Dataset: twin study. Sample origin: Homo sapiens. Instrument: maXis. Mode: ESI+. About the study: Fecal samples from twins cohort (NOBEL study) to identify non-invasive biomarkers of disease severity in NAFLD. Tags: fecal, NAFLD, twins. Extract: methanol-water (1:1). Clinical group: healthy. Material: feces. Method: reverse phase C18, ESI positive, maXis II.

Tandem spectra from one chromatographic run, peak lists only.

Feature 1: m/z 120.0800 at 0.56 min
dominant [above 50% of base peak]: 120.0797
major [20-50%]: 103.0519
minor [5-20%]: 91.0531
trace [below 5%]: 93.0709, 117.0359, 104.0578

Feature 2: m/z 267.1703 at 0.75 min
dominant [above 50% of base peak]: 267.1721, 250.1438
major [20-50%]: 137.0602
minor [5-20%]: 251.1437, 138.0607
trace [below 5%]: 151.0391, 179.0678, 109.0983, 89.1067, 116.0691, 123.0398, 203.0761, 201.0175, 237.1470, 244.9725, 96.0805, 208.0917, 223.1135, 244.1612, 245.0395, 119.0726, 146.0578, 183.1519, 199.1301, 94.0373, 152.0791, 265.1280, 198.9876

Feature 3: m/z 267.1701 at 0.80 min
dominant [above 50% of base peak]: 250.1450, 267.1740, 137.0598
major [20-50%]: 179.0704
minor [5-20%]: 122.0360, 128.0453, 86.0949, 226.0940, 143.0662, 122.0189, 107.0489, 247.1112, 251.1509, 123.0654, 211.0057, 123.0482
trace [below 5%]: 91.0509

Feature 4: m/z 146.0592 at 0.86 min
dominant [above 50% of base peak]: 146.0586
major [20-50%]: 118.0662
minor [5-20%]: 133.0606, 134.9442, 137.0715, 124.9948, 117.0538

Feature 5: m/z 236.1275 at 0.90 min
dominant [above 50% of base peak]: 236.1245, 190.1236, 220.1304
major [20-50%]: 120.0789
minor [5-20%]: 191.1321, 123.0822, 170.0778, 175.1087, 121.0707, 163.0311, 214.1216, 219.1172, 107.0464, 192.0741, 119.0695, 212.1077, 91.0521, 149.0591, 207.1153, 183.0850, 118.0628, 153.0378, 165.0933, 166.0842
trace [below 5%]: 221.1091, 178.0202, 172.1142, 209.0944, 103.0508

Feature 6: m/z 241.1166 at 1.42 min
dominant [above 50% of base peak]: 197.1287
minor [5-20%]: 134.0957, 198.1288, 151.1206, 239.1578, 153.0411, 187.1121, 222.0605, 239.1202, 204.0177, 207.1188, 225.1964, 135.0175, 178.0862, 200.0659, 217.1298, 234.9234, 83.0858, 106.0665, 125.0697
trace [below 5%]: 216.9126, 181.9452, 225.0907, 121.0819, 169.9675, 177.1217, 179.1407, 187.0000, 195.1492, 136.8724

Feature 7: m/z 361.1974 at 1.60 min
dominant [above 50% of base peak]: 200.1261, 343.1934, 361.1934, 325.1741
major [20-50%]: 307.1705, 218.1394, 201.1323
minor [5-20%]: 326.1736, 322.1429, 209.0842, 262.0371, 222.0928, 166.1205, 358.1667, 200.0892, 181.0697, 230.1030, 352.0770, 229.1579, 182.1213, 312.9717, 323.1245, 358.6761, 122.0590, 141.0711, 335.0273, 109.0993, 156.1005, 277.1496, 161.0869, 219.1501, 309.1752, 272.1164, 307.1237, 344.1895, 95.0749

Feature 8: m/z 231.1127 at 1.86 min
dominant [above 50% of base peak]: 158.0966, 231.1137
major [20-50%]: 214.0869, 188.0708
minor [5-20%]: 168.0796, 159.0970, 215.0905, 143.0768, 167.0740, 154.0643, 116.0006, 144.0804
trace [below 5%]: 169.0876, 146.0588, 156.0808, 105.9827, 186.1080, 166.0692, 130.0702, 129.0647, 226.0439, 127.0359, 183.0289, 199.1032, 118.0600, 196.9151, 157.0907, 84.0778, 100.9687

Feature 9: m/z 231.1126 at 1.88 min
dominant [above 50% of base peak]: 158.0964, 231.1133, 214.0871
major [20-50%]: 188.0729, 168.0842, 159.0988
minor [5-20%]: 167.0722, 185.1084, 143.0706, 144.0747, 215.0929, 154.0628, 157.0955, 130.0612
trace [below 5%]: 115.0509, 156.0821, 146.0591, 175.9919, 142.0636, 170.0620, 117.0630, 216.0426, 105.0398, 188.0440, 208.1380, 213.1240, 123.0206, 170.0939, 187.1416, 166.0547, 171.8967, 211.0426, 184.0905, 208.9571

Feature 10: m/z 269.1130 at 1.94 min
dominant [above 50% of base peak]: 178.0850, 205.0984, 269.1157, 134.0946
major [20-50%]: 197.1272, 161.1057, 223.1046, 206.1002
minor [5-20%]: 135.1019, 160.0732, 85.0468, 82.0667, 251.0906, 146.1014, 174.0651, 94.0661, 189.0190, 195.0506, 84.0788, 133.0956, 234.0692, 202.1178, 111.1168, 132.0377, 133.9409, 223.0566, 225.0822
trace [below 5%]: 178.0299, 188.9297

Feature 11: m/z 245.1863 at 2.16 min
dominant [above 50% of base peak]: 245.1832, 86.0966
minor [5-20%]: 199.1794, 132.1062, 114.0522, 197.1295, 87.0975, 147.1040, 197.0729, 171.0772, 224.1544, 93.0702, 193.0274, 206.1328, 225.0613, 227.1735
trace [below 5%]: 110.0714, 179.1214, 234.0776, 133.0577, 156.1015, 216.0924

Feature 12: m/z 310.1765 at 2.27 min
dominant [above 50% of base peak]: 310.1729
major [20-50%]: 120.0803
minor [5-20%]: 100.0747, 173.0575, 292.1261, 117.0725, 182.1006, 304.0664, 303.1761, 121.0913, 174.1283, 181.0450, 239.1628, 300.1333, 268.0701, 107.0475, 207.0668, 214.9833, 265.0967, 121.1084, 163.0742, 293.1439, 150.1040, 162.0896, 237.1475, 159.0883, 163.1149, 194.0588, 233.1312, 182.0549, 238.1717, 166.0472, 185.0741, 192.1016, 291.1172, 282.9765

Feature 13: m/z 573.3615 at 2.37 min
dominant [above 50% of base peak]: 269.1753
minor [5-20%]: 251.1658, 300.0972, 107.0831, 179.0980, 173.1263, 187.1472, 306.6733, 138.0567, 147.1190, 350.1461, 159.0743, 571.2270, 159.1192, 233.1483, 291.0730, 200.1449, 339.1328, 368.1453, 491.1892, 157.0687, 169.0631, 193.1250, 270.1743, 420.4720, 119.0834, 208.1062, 259.1180, 286.1088, 99.0775, 153.0182, 155.0778, 161.1074, 176.0726, 193.0358, 249.1758

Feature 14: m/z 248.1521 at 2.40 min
dominant [above 50% of base peak]: 225.0909, 155.1180
major [20-50%]: 248.1515, 229.2015, 84.0796
minor [5-20%]: 226.0927, 112.1101, 181.0669, 152.0592, 240.1403, 156.1190, 131.0443, 230.2096, 113.0663, 101.0708, 210.0709, 203.2207, 179.0853, 91.0524, 129.1398, 163.0366, 206.1274, 168.0523, 98.0982, 103.0527, 228.1031, 135.0442, 110.0952, 170.1068, 212.1767, 145.0318, 117.9510, 217.9132
trace [below 5%]: 177.0927, 106.0918, 123.0481

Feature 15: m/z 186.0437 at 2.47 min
dominant [above 50% of base peak]: 149.0608, 121.0642
minor [5-20%]: 177.0407, 126.0348, 158.1064, 107.0480, 150.0578, 84.9578, 163.0076, 141.0888, 122.0676, 93.0672, 125.9829

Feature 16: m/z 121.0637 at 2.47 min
dominant [above 50% of base peak]: 121.0641
major [20-50%]: 103.0528, 93.0692, 91.0529
trace [below 5%]: 105.0392

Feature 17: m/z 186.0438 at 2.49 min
dominant [above 50% of base peak]: 149.0576, 121.0625
major [20-50%]: 163.0067
minor [5-20%]: 168.0593, 120.9864, 86.0962, 118.0279, 140.1030, 123.0672, 139.0744, 140.0894, 81.0317

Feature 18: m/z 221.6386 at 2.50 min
dominant [above 50% of base peak]: 107.0472, 206.1177
minor [5-20%]: 109.0546, 139.1000, 137.0588, 110.0602, 186.1210, 119.0829, 179.9714, 200.1301, 108.0529, 114.0955, 122.0658, 159.0950, 149.0110
trace [below 5%]: 121.0667, 135.1149

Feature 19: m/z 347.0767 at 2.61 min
dominant [above 50% of base peak]: 347.0769
major [20-50%]: 317.0291
minor [5-20%]: 332.0523, 154.9965, 318.0325
trace [below 5%]: 182.9916, 314.0417, 289.0344, 201.0018, 333.0560, 137.0207, 134.0358, 319.0364, 345.1446, 86.0952, 179.9992, 89.0586, 160.0433, 222.1275, 303.0620, 204.0676, 83.0481, 286.0515, 152.0083

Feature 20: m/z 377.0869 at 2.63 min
dominant [above 50% of base peak]: 377.0876, 347.0404
minor [5-20%]: 348.0464, 362.0622, 203.0377, 343.0414, 304.0239, 349.0355, 264.1481, 86.0953, 162.0916, 137.0238, 164.1039, 201.0018, 163.0437, 323.1947, 182.9896, 200.1297, 234.0937, 165.1035
trace [below 5%]: 154.9930, 268.1414, 310.1242, 361.0742, 146.0850, 368.1752, 96.0784, 113.0568, 144.0799, 230.0515, 248.0614, 84.0499, 279.1673, 314.0193, 327.0523, 361.0528

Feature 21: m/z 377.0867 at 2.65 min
dominant [above 50% of base peak]: 347.0435, 377.0844
major [20-50%]: 200.1244
minor [5-20%]: 304.0206, 182.9913, 363.0695, 194.1119, 301.0427, 359.2267, 185.1675, 323.1904, 136.0878, 165.1105, 361.0581, 362.0457, 167.0743, 371.2106, 198.0596, 165.0947, 219.1218, 348.0544, 86.0952, 107.0467, 142.0661, 116.0729, 154.9946, 175.1098, 251.1204, 283.0314, 157.0974, 219.1476, 233.0745, 247.1234, 137.0238, 193.1309, 211.0680

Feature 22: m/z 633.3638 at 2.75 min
dominant [above 50% of base peak]: 133.0836, 89.0581
major [20-50%]: 630.3358, 631.3327, 349.1803, 199.0908, 393.1984, 243.1192, 87.0416, 283.1788, 177.1112, 90.0707, 146.0536, 326.1479, 438.2173, 180.0780, 151.9759, 459.2737, 533.2116, 301.1533, 405.1735, 298.2056
minor [5-20%]: 303.1360, 239.1464, 136.0733, 233.0693, 272.0928, 290.3548, 463.2290, 628.2833, 144.0585, 156.0801, 217.1439, 228.0801, 245.1420, 377.2153

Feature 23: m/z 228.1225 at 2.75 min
dominant [above 50% of base peak]: 182.1192
major [20-50%]: 126.0528
minor [5-20%]: 114.0562, 169.0829, 183.1182, 226.1064, 121.0643, 199.9918, 111.0779, 164.1157, 146.9597, 171.0880
trace [below 5%]: 228.1236, 146.0986, 98.0546, 138.0574, 191.1372, 163.1123, 170.9171, 133.1045, 170.9769, 183.0671, 113.0483, 143.9957

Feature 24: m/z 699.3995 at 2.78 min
dominant [above 50% of base peak]: 89.0596, 133.0868, 177.1127, 696.3676
major [20-50%]: 111.0414, 523.2729, 87.0451, 331.1728
minor [5-20%]: 199.0977, 349.1906, 635.3040, 120.0783, 189.0539, 243.1202, 496.1614, 273.1573, 252.1656, 278.1295, 552.6227, 145.9807, 515.5558, 573.7917, 151.0657, 217.1077, 341.1017, 382.1586, 584.0656, 590.2778, 616.2828, 678.7728, 183.1098, 283.1410, 622.3423, 78.0556, 307.1677, 341.2548

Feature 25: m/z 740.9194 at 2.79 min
dominant [above 50% of base peak]: 133.0857
major [20-50%]: 89.0585, 221.1339, 305.1553, 177.1107, 525.2841, 296.1205, 718.8759, 419.2410, 330.1751, 87.0457, 175.0901, 194.0797, 213.1246, 284.1359, 327.1964, 481.2517, 283.1718, 243.1256, 710.9177
minor [5-20%]: 679.5621, 145.0139, 189.0567, 227.1106, 381.1740, 393.2188, 331.1787, 645.1555, 189.0382, 245.0810, 413.1166, 346.1100, 331.0601, 360.7075, 437.2341, 593.9111

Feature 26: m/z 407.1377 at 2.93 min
dominant [above 50% of base peak]: 286.0260, 318.0529, 407.1382, 258.0332
major [20-50%]: 230.0368, 364.0948, 346.0890, 371.2568, 320.0564, 288.0277
minor [5-20%]: 319.0531, 389.2680, 307.2494, 343.2697, 166.0839, 366.0895, 287.0289, 119.0814, 348.0827, 325.2550, 260.0331, 365.0746, 235.1484, 169.0982, 347.0867, 246.0895, 259.0335, 335.2356, 376.1671, 390.2751, 341.2457, 349.0904, 131.0744, 261.0315, 361.0883, 347.2048

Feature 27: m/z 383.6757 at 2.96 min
dominant [above 50% of base peak]: 383.6794
major [20-50%]: 239.0714
minor [5-20%]: 194.1156, 226.0747, 336.0436, 227.1239, 157.0496, 200.0692, 279.0556, 221.0370, 345.0708, 173.1348, 181.0573, 244.0899, 235.1027, 302.1025, 381.2871, 96.0427, 172.0892, 300.1555, 117.0743, 187.0970, 249.1315, 269.1047, 286.1798, 339.0767, 258.1959, 145.1034, 150.1171, 245.1025, 259.1061, 319.1006, 143.0827, 232.0869, 354.1249, 216.1394

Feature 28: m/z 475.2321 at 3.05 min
dominant [above 50% of base peak]: 397.2007, 345.2164, 473.2154, 95.0472, 475.2269, 369.2087, 351.1954
major [20-50%]: 379.1892, 245.1223, 367.1906, 413.1953, 219.0986, 241.1204, 349.1819, 173.0930, 205.0844, 207.1118, 337.1424, 281.1893, 219.1171, 395.1907, 201.1257, 208.1207, 185.0956, 119.0843, 257.1152, 165.0702, 199.1073, 175.1049, 370.2057, 331.1688, 195.0802, 437.1965, 247.1365, 107.0494, 187.0715

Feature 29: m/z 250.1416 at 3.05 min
dominant [above 50% of base peak]: 120.0790, 166.0853
minor [5-20%]: 158.9297, 95.0889, 139.0739, 228.0470, 119.0782, 146.0627, 85.0636, 189.0867
trace [below 5%]: 101.0464

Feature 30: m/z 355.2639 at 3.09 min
dominant [above 50% of base peak]: 355.2652
minor [5-20%]: 157.1026, 213.1619, 143.0844, 119.0867, 95.0850, 93.0698, 159.1173, 185.1292, 81.0671, 117.0693, 247.1706, 107.0846, 110.0462, 301.2106, 108.0832, 176.1543, 130.1234, 131.0867, 101.0523, 128.0565, 214.1675, 249.1592, 186.1000, 239.1777, 279.1617, 317.6697, 259.2132, 165.0726, 297.1161, 129.0607, 145.0900, 161.0882, 193.1242, 317.2652, 319.2520
